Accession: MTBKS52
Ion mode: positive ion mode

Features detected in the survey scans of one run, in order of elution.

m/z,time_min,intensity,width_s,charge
644.610,16.21,5.2e1,59,-
609.606,16.21,4.8e1,5,-
553.547,16.21,4.3e1,10,-
684.642,16.21,3.2e1,10,-
716.694,16.21,3.2e1,5,-
598.614,16.21,2.9e1,4,-
689.679,16.21,2.9e1,6,-
557.577,16.21,2.4e1,6,-
758.728,16.21,2.0e1,5,-
594.596,16.22,8.4e1,18,-
617.575,16.22,4.3e1,15,-
645.615,16.22,4.2e1,9,-
704.694,16.22,3.9e1,5,-
522.503,16.22,3.9e1,9,-
666.689,16.22,3.6e1,3,-
744.740,16.22,2.5e1,4,-
521.476,16.22,2.2e1,4,-
624.645,16.23,5.7e1,11,-
621.604,16.23,4.6e1,5,-
184.987,16.23,3.7e1,18,-
656.618,16.23,3.6e1,8,-
671.620,16.23,3.1e1,6,-
532.482,16.23,2.4e1,3,-
540.348,16.24,4.5e1,3,-
600.560,16.24,3.6e1,3,-
742.706,16.24,2.5e1,3,-
564.550,16.24,7.4e1,12,-
582.590,16.24,7.3e1,9,-
674.657,16.24,4.7e1,9,-
635.632,16.24,4.2e1,6,-
651.656,16.24,4.0e1,9,-
614.577,16.24,3.9e1,3,-
512.515,16.24,3.7e1,14,-
560.521,16.24,3.7e1,4,-
496.490,16.24,3.1e1,5,-
653.686,16.24,2.2e1,4,-
141.987,16.24,2.2e1,5,-
596.606,16.25,6.4e1,22,-
628.197,16.25,4.6e1,2,1
574.529,16.25,4.4e1,13,-
555.562,16.25,3.2e1,16,-
625.649,16.25,2.4e1,3,-
186.980,16.25,2.2e1,7,-
626.662,16.25,2.0e1,2,-
590.568,16.26,7.1e1,5,-
540.552,16.26,5.0e1,8,-
595.602,16.26,4.4e1,8,-
656.607,16.26,4.4e1,4,1
603.569,16.26,4.1e1,8,-
520.488,16.26,3.2e1,13,-
572.509,16.26,3.1e1,3,-
656.224,16.26,2.6e1,3,-
549.515,16.26,2.5e1,5,-
485.343,16.26,2.2e1,9,-
636.647,16.27,8.1e1,4,-
606.600,16.27,8.1e1,5,-
660.646,16.27,7.1e1,6,-
518.337,16.27,4.6e1,4,2
647.625,16.27,3.8e1,8,-
146.982,16.27,3.3e1,10,-
700.675,16.27,3.2e1,10,-
587.527,16.27,2.5e1,11,-
310.320,16.27,2.4e1,3,-
494.467,16.27,2.4e1,4,-
471.326,16.27,2.0e1,7,-
667.707,16.27,1.9e1,5,-
648.639,16.28,7.2e1,8,-
265.970,16.28,3.5e1,4,-
569.586,16.28,3.2e1,4,-
506.468,16.28,2.6e1,9,-
691.699,16.28,2.5e1,3,-
548.517,16.29,4.6e1,5,-
661.639,16.29,3.8e1,6,-
736.708,16.29,2.0e1,4,-
243.891,16.29,1.9e1,5,-
608.608,16.30,8.3e1,42,-
676.672,16.30,4.8e1,3,-
413.269,16.30,3.9e1,3,-
510.500,16.30,3.7e1,3,-
645.608,16.30,3.6e1,5,-
718.718,16.30,3.2e1,7,-
712.682,16.30,2.3e1,5,-
710.659,16.30,2.0e1,3,-
521.486,16.30,1.9e1,7,-
419.305,16.30,1.9e1,6,-
638.653,16.30,6.6e1,43,-
337.332,16.30,5.4e1,5,-
690.689,16.30,4.6e1,4,-
649.655,16.30,3.0e1,4,-
555.569,16.30,2.6e1,4,-
620.604,16.31,7.8e1,4,-
652.672,16.31,5.2e1,10,-
658.633,16.31,4.7e1,7,-
606.281,16.31,4.3e1,3,-
617.571,16.31,3.8e1,2,-
642.590,16.31,3.5e1,3,-
496.322,16.31,3.5e1,3,2
570.593,16.31,3.2e1,8,-
538.532,16.32,6.1e1,29,-
536.514,16.32,4.8e1,6,-
226.952,16.32,3.8e1,11,-
637.644,16.32,3.3e1,3,-
597.618,16.32,2.7e1,5,-
583.589,16.32,2.7e1,3,-
525.516,16.32,2.5e1,3,-
752.746,16.32,1.9e1,8,-
926.643,16.33,3.3e1,3,-
229.145,16.33,3.1e1,10,-
561.512,16.33,2.4e1,5,-
612.181,16.33,2.3e1,3,-
506.460,16.33,2.1e1,4,-
568.574,16.34,7.0e1,16,-
686.659,16.34,4.3e1,12,-
659.615,16.34,3.7e1,15,-
655.600,16.34,3.0e1,2,-
668.649,16.34,2.9e1,4,-
158.965,16.34,2.5e1,8,-
532.481,16.34,2.3e1,6,-
582.599,16.35,6.9e1,7,-
623.622,16.35,5.2e1,12,-
591.559,16.35,4.5e1,9,-
535.493,16.35,3.2e1,10,-
612.627,16.35,2.8e1,3,-
640.592,16.35,2.6e1,5,-
728.720,16.35,2.6e1,7,-
664.672,16.35,5.3e1,14,-
631.593,16.35,3.9e1,22,-
539.535,16.35,3.0e1,3,-
876.657,16.35,2.8e1,6,1
554.561,16.36,6.4e1,13,-
602.560,16.36,5.8e1,17,-
882.629,16.36,4.7e1,4,-
146.982,16.36,4.4e1,28,-
595.588,16.36,4.4e1,3,-
441.305,16.36,4.3e1,30,1
677.662,16.36,4.2e1,11,-
546.499,16.36,3.3e1,8,-
537.508,16.36,2.9e1,9,-
572.533,16.36,2.4e1,4,-
557.476,16.36,1.9e1,4,-
596.606,16.37,5.9e1,5,1
540.547,16.37,5.3e1,38,-
524.509,16.37,4.2e1,3,-
265.963,16.37,4.1e1,5,-
143.958,16.37,2.6e1,2,-
102.128,16.37,2.2e1,16,-
621.607,16.38,5.5e1,12,-
674.653,16.38,5.2e1,7,-
688.668,16.38,5.1e1,15,1
536.510,16.38,4.3e1,5,-
712.670,16.38,2.8e1,11,-
740.699,16.38,2.5e1,7,-
338.346,16.38,2.0e1,4,-
102.093,16.38,1.9e1,3,-
582.591,16.39,7.6e1,18,-
588.545,16.39,4.8e1,6,-
692.703,16.39,4.4e1,5,-
628.576,16.39,4.3e1,5,-
139.990,16.39,3.7e1,10,-
714.687,16.39,3.4e1,5,-
683.620,16.39,2.8e1,7,-
555.575,16.39,2.6e1,4,-
419.314,16.39,2.0e1,6,-
612.176,16.40,5.7e1,3,-
617.582,16.40,5.5e1,5,-
672.642,16.40,4.1e1,8,-
601.532,16.40,3.8e1,5,-
832.635,16.40,3.8e1,3,-
643.600,16.40,3.6e1,12,-
665.666,16.40,3.6e1,14,-
273.168,16.40,3.4e1,14,-
575.521,16.40,3.3e1,5,-
698.665,16.40,3.1e1,4,-
584.604,16.40,3.0e1,5,-
498.499,16.40,2.6e1,5,-
547.499,16.40,2.4e1,5,-
636.645,16.41,7.9e1,5,-
646.618,16.41,6.6e1,8,-
534.495,16.41,4.2e1,6,-
549.513,16.41,3.2e1,4,-
215.125,16.41,2.6e1,12,-
523.506,16.41,2.2e1,5,-
535.481,16.41,2.2e1,4,-
721.377,16.41,6.9e1,3,-
708.385,16.41,6.7e1,3,-
496.490,16.41,2.9e1,6,-
730.694,16.41,2.6e1,6,-
129.991,16.41,2.5e1,8,-
625.202,16.41,2.2e1,10,-
564.544,16.42,7.4e1,26,-
611.187,16.42,7.3e1,11,-
612.187,16.42,5.1e1,5,-
661.626,16.42,4.3e1,10,-
681.653,16.42,3.5e1,5,-
673.633,16.42,3.2e1,6,-
641.586,16.42,3.1e1,4,-
586.541,16.42,2.8e1,9,-
639.209,16.42,2.8e1,9,-
541.558,16.42,2.3e1,10,-
140.995,16.42,2.1e1,5,-
548.520,16.43,5.0e1,5,-
690.686,16.43,4.6e1,5,-
627.554,16.43,2.6e1,6,-
539.543,16.43,2.4e1,6,-
927.245,16.43,1.9e1,6,-
610.615,16.44,7.3e1,6,-
788.617,16.44,5.7e1,5,-
609.610,16.44,5.5e1,13,-
595.598,16.44,5.0e1,8,-
579.561,16.44,5.0e1,14,-
649.639,16.44,4.9e1,7,-
603.559,16.44,4.6e1,18,-
565.538,16.44,4.4e1,4,-
413.269,16.44,3.9e1,9,-
265.968,16.44,3.7e1,7,-
657.601,16.44,3.7e1,5,-
671.626,16.44,3.0e1,8,-
613.182,16.44,2.1e1,8,-
607.600,16.45,6.3e1,8,-
750.538,16.45,4.5e1,4,-
144.984,16.46,7.4e1,113,-
744.593,16.46,5.8e1,3,-
624.636,16.46,5.4e1,5,1
581.567,16.46,5.0e1,7,-
551.537,16.46,4.2e1,5,-
710.666,16.46,3.0e1,6,-
570.590,16.46,3.0e1,11,-
573.521,16.46,2.4e1,5,-
580.581,16.46,8.7e1,23,-
593.579,16.46,5.5e1,8,-
562.535,16.46,5.0e1,4,-
605.576,16.46,4.4e1,5,-
663.658,16.46,3.6e1,6,-
226.950,16.46,3.3e1,6,-
716.683,16.46,2.8e1,5,-
542.554,16.46,2.7e1,4,-
482.483,16.46,1.9e1,4,-
678.688,16.47,4.8e1,5,-
623.629,16.47,4.0e1,3,-
704.706,16.47,3.7e1,5,-
158.963,16.47,2.9e1,8,-
638.213,16.47,2.7e1,5,-
532.471,16.47,2.7e1,4,-
484.491,16.47,2.5e1,9,-
580.573,16.48,8.2e1,5,-
552.552,16.48,6.2e1,6,-
550.536,16.48,5.5e1,4,-
652.667,16.48,4.9e1,6,-
688.667,16.48,4.4e1,6,-
675.647,16.48,3.4e1,10,-
182.193,16.48,2.8e1,7,-
570.603,16.48,2.4e1,7,-
338.341,16.48,2.1e1,5,-
184.984,16.48,2.0e1,6,-
808.561,16.48,2.0e1,4,-
692.691,16.49,5.0e1,9,-
588.551,16.49,4.7e1,7,-
508.484,16.49,3.7e1,12,-
653.678,16.49,3.3e1,8,-
636.633,16.50,7.7e1,11,-
616.574,16.50,5.6e1,8,-
703.676,16.50,3.1e1,5,-
660.641,16.51,6.3e1,11,-
639.662,16.51,3.5e1,5,-
665.670,16.51,3.4e1,9,-
102.129,16.51,2.7e1,6,-
569.582,16.51,2.6e1,5,-
612.647,16.51,2.3e1,4,-
595.583,16.51,3.9e1,8,-
662.485,16.51,3.3e1,5,-
215.127,16.51,2.4e1,6,-
103.957,16.51,2.3e1,28,-
527.536,16.51,2.2e1,10,-
661.502,16.52,7.2e1,6,-
565.540,16.52,4.5e1,11,-
629.571,16.52,3.1e1,3,-
583.587,16.52,3.1e1,11,-
587.523,16.52,2.8e1,6,-
535.489,16.52,2.5e1,4,-
611.629,16.52,2.4e1,5,-
338.335,16.52,2.2e1,5,-
930.595,16.52,1.9e1,2,-
648.637,16.53,7.9e1,13,-
658.620,16.53,5.3e1,7,-
619.591,16.53,4.8e1,18,-
548.511,16.53,3.7e1,7,-
129.988,16.53,3.3e1,37,-
533.472,16.53,2.1e1,4,-
662.657,16.54,6.5e1,14,-
664.660,16.54,6.4e1,12,-
678.670,16.54,5.5e1,12,-
635.616,16.54,5.0e1,6,-
666.678,16.54,4.8e1,7,-
637.636,16.54,4.6e1,14,-
633.603,16.54,4.3e1,5,-
614.555,16.54,4.1e1,6,-
670.622,16.54,3.6e1,8,-
685.627,16.54,3.3e1,6,-
732.708,16.54,3.2e1,3,-
561.503,16.54,2.8e1,7,-
617.459,16.55,8.1e1,4,-
612.511,16.55,6.2e1,4,-
623.609,16.55,5.4e1,5,-
674.651,16.55,4.8e1,6,-
700.665,16.55,3.3e1,4,-
600.542,16.56,3.8e1,2,-
558.499,16.56,2.2e1,4,-
632.611,16.57,6.5e1,6,-
631.584,16.57,4.0e1,8,-
673.630,16.57,4.0e1,3,-
672.633,16.57,3.9e1,6,-
560.513,16.57,3.1e1,7,-
532.480,16.57,3.0e1,7,-
713.671,16.57,2.1e1,5,-
606.595,16.57,8.7e1,19,-
594.594,16.57,8.6e1,15,-
590.562,16.57,6.8e1,16,-
602.562,16.57,4.9e1,5,-
627.561,16.57,2.8e1,5,-
507.471,16.57,2.1e1,9,-
545.484,16.57,1.9e1,3,-
592.584,16.58,8.3e1,6,-
663.655,16.58,3.9e1,5,-
702.671,16.58,3.9e1,4,-
563.527,16.58,3.8e1,13,-
549.499,16.58,3.6e1,3,-
704.709,16.58,3.2e1,8,-
103.958,16.58,2.7e1,13,-
626.555,16.58,2.6e1,5,-
182.194,16.58,2.4e1,4,-
521.481,16.58,2.0e1,6,-
566.562,16.59,7.3e1,26,-
427.292,16.59,3.1e1,4,-
638.642,16.60,6.0e1,5,-
593.570,16.60,5.3e1,8,-
644.604,16.60,4.6e1,3,-
647.615,16.60,4.4e1,3,-
575.533,16.60,3.5e1,9,-
659.625,16.60,3.3e1,6,-
610.188,16.60,2.7e1,6,-
304.970,16.60,2.6e1,9,-
580.575,16.61,7.0e1,4,1
568.578,16.61,6.8e1,3,-
617.570,16.61,5.0e1,4,-
686.641,16.61,4.0e1,3,-
480.424,16.61,3.4e1,3,-
664.676,16.62,5.4e1,9,-
536.516,16.62,5.0e1,22,-
651.645,16.62,4.3e1,4,-
603.567,16.62,3.9e1,5,-
628.580,16.62,3.9e1,7,-
522.500,16.62,3.7e1,14,-
591.571,16.62,3.4e1,3,-
565.550,16.62,3.1e1,5,-
599.545,16.62,2.8e1,4,-
102.126,16.62,2.5e1,14,-
484.481,16.62,2.5e1,5,-
707.701,16.62,2.1e1,6,-
624.633,16.62,6.6e1,11,-
646.620,16.62,6.0e1,10,-
660.639,16.62,5.8e1,5,-
273.169,16.62,4.9e1,11,-
539.533,16.62,3.0e1,10,-
712.672,16.62,2.4e1,4,-
102.090,16.62,1.9e1,8,-
642.585,16.63,3.6e1,5,-
586.542,16.63,3.0e1,3,-
397.312,16.63,2.9e1,4,-
730.714,16.63,2.8e1,6,-
535.494,16.63,2.4e1,4,-
511.502,16.63,2.2e1,3,-
663.649,16.64,3.9e1,4,-
718.710,16.64,3.2e1,7,-
673.650,16.64,3.0e1,5,-
711.653,16.64,2.2e1,6,-
738.732,16.64,2.0e1,5,-
592.577,16.66,7.7e1,10,-
678.687,16.66,5.9e1,4,-
436.342,16.66,5.6e1,5,1
702.688,16.66,4.8e1,4,-
692.707,16.66,4.2e1,5,-
691.696,16.66,2.6e1,5,-
629.581,16.66,2.5e1,5,-
279.160,16.67,6.8e1,5,-
590.568,16.67,6.5e1,7,-
783.585,16.67,5.8e1,3,-
632.603,16.67,5.6e1,7,-
569.586,16.67,2.6e1,5,-
596.609,16.68,6.3e1,25,-
602.568,16.68,5.0e1,8,-
677.670,16.68,3.5e1,13,-
586.537,16.68,2.9e1,3,-
534.496,16.68,2.8e1,4,-
622.625,16.68,7.3e1,15,-
618.591,16.68,7.0e1,25,-
621.610,16.68,5.4e1,13,-
619.583,16.68,5.1e1,10,-
649.642,16.68,4.3e1,9,-
641.595,16.68,2.8e1,4,-
523.496,16.68,2.1e1,5,-
